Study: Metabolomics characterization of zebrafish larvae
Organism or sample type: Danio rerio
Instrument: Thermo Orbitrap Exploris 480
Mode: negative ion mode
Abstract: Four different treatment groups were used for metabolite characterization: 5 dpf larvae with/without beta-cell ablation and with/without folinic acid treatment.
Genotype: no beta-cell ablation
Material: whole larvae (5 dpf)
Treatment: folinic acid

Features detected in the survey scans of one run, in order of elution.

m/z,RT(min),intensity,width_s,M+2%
196.049,1.83,4.2e5,7,-
147.959,1.83,1.4e5,110,-
243.567,1.83,1.1e5,7,-
137.986,1.84,7.6e4,18,-
294.066,1.85,1.7e5,5,-
179.883,1.85,1.6e5,8,-
381.232,1.85,1.4e5,5,-
666.086,1.85,1.3e5,33,-
379.156,1.85,1.3e5,5,-
321.211,1.85,1.1e5,6,-
328.921,1.85,9.8e4,6,-
310.947,1.85,9.5e4,4,-
183.012,1.85,9.2e4,9,-
172.007,1.85,8.2e4,7,-
363.023,1.87,5.7e5,6,-
353.200,1.87,3.5e5,7,-
283.110,1.87,3.3e5,5,-
316.040,1.87,3.2e5,5,-
279.127,1.87,2.8e5,7,-
323.169,1.87,1.8e5,8,-
250.959,1.87,1.3e5,4,-
497.167,1.87,1.2e5,6,-
307.065,1.87,1.0e5,7,-
353.214,1.87,9.8e4,3,-
301.112,1.87,9.1e4,8,-
294.183,1.87,9.1e4,8,-
485.281,1.87,6.6e4,6,-
339.164,1.88,5.4e5,6,-
241.072,1.88,3.5e5,6,-
189.041,1.88,3.5e5,6,-
397.226,1.88,2.5e5,4,-
245.049,1.88,1.6e5,6,-
283.101,1.88,1.5e5,4,-
305.024,1.88,1.4e5,4,-
255.088,1.88,1.3e5,6,-
295.137,1.88,1.3e5,4,-
266.588,1.88,1.1e5,6,-
441.253,1.88,9.6e4,4,-
180.067,1.88,8.6e4,4,-
353.179,1.88,6.7e4,4,-
187.007,1.88,6.7e4,5,-
227.202,1.88,6.2e4,6,-
355.195,1.89,3.4e5,6,-
283.137,1.89,2.3e5,6,-
309.153,1.89,2.2e5,6,-
209.085,1.89,1.8e5,6,-
158.893,1.89,8.8e4,25,-
296.045,1.89,8.3e4,6,-
162.982,1.89,7.8e4,37,-
292.029,1.90,4.2e5,6,-
307.159,1.90,2.9e5,4,-
172.992,1.90,1.5e5,6,-
307.039,1.90,1.5e5,6,-
203.002,1.90,1.0e5,6,-
183.005,1.90,9.9e4,3,-
495.315,1.91,5.1e5,5,-
281.143,1.91,4.7e5,6,-
507.315,1.91,3.4e5,6,-
436.252,1.91,1.8e5,4,-
80.002,1.91,1.2e5,11,-
462.268,1.91,1.1e5,4,-
135.042,1.91,9.7e4,4,-
432.222,1.91,8.8e4,5,-
404.284,1.91,7.5e4,4,-
497.294,1.91,6.7e4,4,-
269.212,1.91,6.4e4,7,-
389.164,1.91,6.0e4,3,-
236.096,1.92,4.2e5,4,-
410.239,1.92,3.3e5,4,-
499.310,1.92,2.9e5,4,-
321.220,1.92,1.6e5,4,-
378.175,1.92,1.6e5,4,-
841.529,1.92,1.2e5,5,-
211.054,1.92,1.2e5,6,-
277.182,1.92,9.8e4,6,-
406.206,1.92,9.5e4,5,-
255.070,1.92,8.6e4,4,-
252.573,1.92,8.3e4,5,-
232.925,1.92,6.5e4,7,-
405.268,1.92,6.2e4,4,-
643.089,1.92,5.7e4,10,-
328.045,1.92,5.6e4,4,-
106.986,1.92,5.5e4,19,-
88.004,1.94,5.6e5,33,-
390.269,1.94,5.5e5,4,-
511.274,1.94,4.9e5,4,-
380.190,1.94,4.7e5,4,-
180.879,1.94,4.4e5,8,-
253.111,1.94,3.4e5,5,-
513.289,1.94,3.3e5,6,-
352.158,1.94,3.3e5,5,-
394.170,1.94,3.1e5,4,-
384.222,1.94,2.4e5,4,-
374.237,1.94,2.2e5,4,-
158.901,1.94,2.1e5,4,-
323.187,1.94,1.8e5,6,-
524.305,1.94,1.7e5,4,-
234.064,1.94,1.6e5,6,-
416.284,1.94,1.6e5,5,-
512.331,1.94,1.6e5,4,-
428.963,1.94,1.4e5,4,-
155.906,1.94,1.2e5,5,-
396.185,1.94,1.1e5,6,-
394.205,1.94,1.1e5,4,-
266.024,1.94,1.0e5,8,-
381.033,1.94,8.3e4,4,-
372.222,1.94,8.2e4,5,-
368.190,1.94,8.1e4,6,-
485.069,1.94,7.8e4,8,-
111.020,1.94,7.0e4,5,-
395.151,1.94,6.9e4,3,-
256.236,1.94,6.6e4,6,-
432.279,1.94,6.3e4,9,-
321.174,1.94,6.1e4,7,-
293.107,1.94,5.1e4,3,-
213.964,1.95,3.7e5,5,-
351.221,1.95,1.0e5,4,-
249.153,1.95,9.0e4,4,-
147.019,1.95,7.2e4,10,-
121.016,1.95,7.1e4,5,-
79.030,1.96,5.2e5,23,-
126.965,1.96,3.5e5,47,-
450.232,1.96,1.8e5,6,-
161.894,1.96,7.9e4,7,-
146.035,1.96,6.7e4,5,-
302.034,1.97,5.6e5,4,-
323.150,1.97,4.1e5,5,-
336.201,1.97,2.5e5,6,-
269.131,1.97,2.2e5,6,-
434.294,1.97,1.9e5,6,-
458.222,1.97,1.6e5,6,-
392.154,1.97,1.5e5,5,-
428.247,1.97,1.5e5,10,-
354.189,1.97,7.0e4,4,-
362.215,1.97,6.8e4,4,-
348.201,1.97,6.0e4,5,-
237.113,1.97,5.7e4,4,-
341.270,1.97,5.5e4,6,-
311.186,1.98,5.8e5,8,-
279.160,1.98,3.0e5,5,-
340.122,1.98,2.8e5,7,-
146.908,1.98,2.7e5,9,-
148.907,1.98,1.2e5,16,-
490.296,1.98,1.2e5,5,-
350.175,1.98,1.0e5,6,-
242.855,1.98,1.0e5,4,-
255.124,1.98,1.0e5,9,-
452.247,1.98,9.0e4,7,-
420.279,1.98,8.2e4,6,-
770.532,1.98,7.4e4,9,-
405.251,1.98,7.2e4,5,-
796.549,1.98,5.9e4,6,-
384.185,1.98,5.5e4,6,-
346.112,1.98,5.3e4,5,-
424.216,2.03,4.0e5,6,-
454.227,2.03,3.9e5,6,-
406.263,2.03,2.1e5,3,-
247.810,2.03,1.9e5,9,-
349.061,2.03,1.6e5,8,-
188.986,2.03,1.4e5,6,-
342.138,2.03,1.1e5,6,-
795.545,2.03,1.1e5,4,-
276.583,2.03,1.0e5,6,-
164.895,2.03,9.9e4,9,-
193.090,2.03,9.3e4,3,-
238.870,2.03,8.3e4,9,-
402.232,2.03,7.6e4,6,-
185.118,2.03,7.0e4,8,-
590.388,2.03,6.8e4,6,-
406.100,2.03,5.9e4,6,-
316.123,2.04,5.8e5,4,-
355.158,2.04,5.5e5,4,-
314.107,2.04,5.3e5,3,-
376.216,2.04,3.8e5,6,-
392.247,2.04,3.5e5,5,-
213.012,2.04,3.3e5,5,-
249.032,2.04,3.3e5,5,-
213.023,2.04,3.3e5,4,-
376.065,2.04,3.2e5,6,-
326.143,2.04,3.0e5,7,-
426.195,2.04,2.9e5,4,-
316.159,2.04,2.9e5,4,-
227.830,2.04,2.4e5,8,-
398.200,2.04,2.3e5,4,-
295.122,2.04,2.3e5,3,-
362.201,2.04,2.2e5,10,-
404.248,2.04,2.0e5,10,-
224.836,2.04,1.8e5,5,-
867.511,2.04,1.8e5,8,-
390.232,2.04,1.7e5,10,-
769.529,2.04,1.6e5,8,-
211.134,2.04,1.6e5,3,-
297.138,2.04,1.5e5,4,-
249.808,2.04,1.3e5,6,-
339.145,2.04,1.3e5,3,-
257.176,2.04,1.2e5,3,-
312.190,2.04,1.0e5,8,-
314.142,2.04,1.0e5,3,-
426.232,2.04,9.5e4,8,-
360.127,2.04,9.4e4,5,-
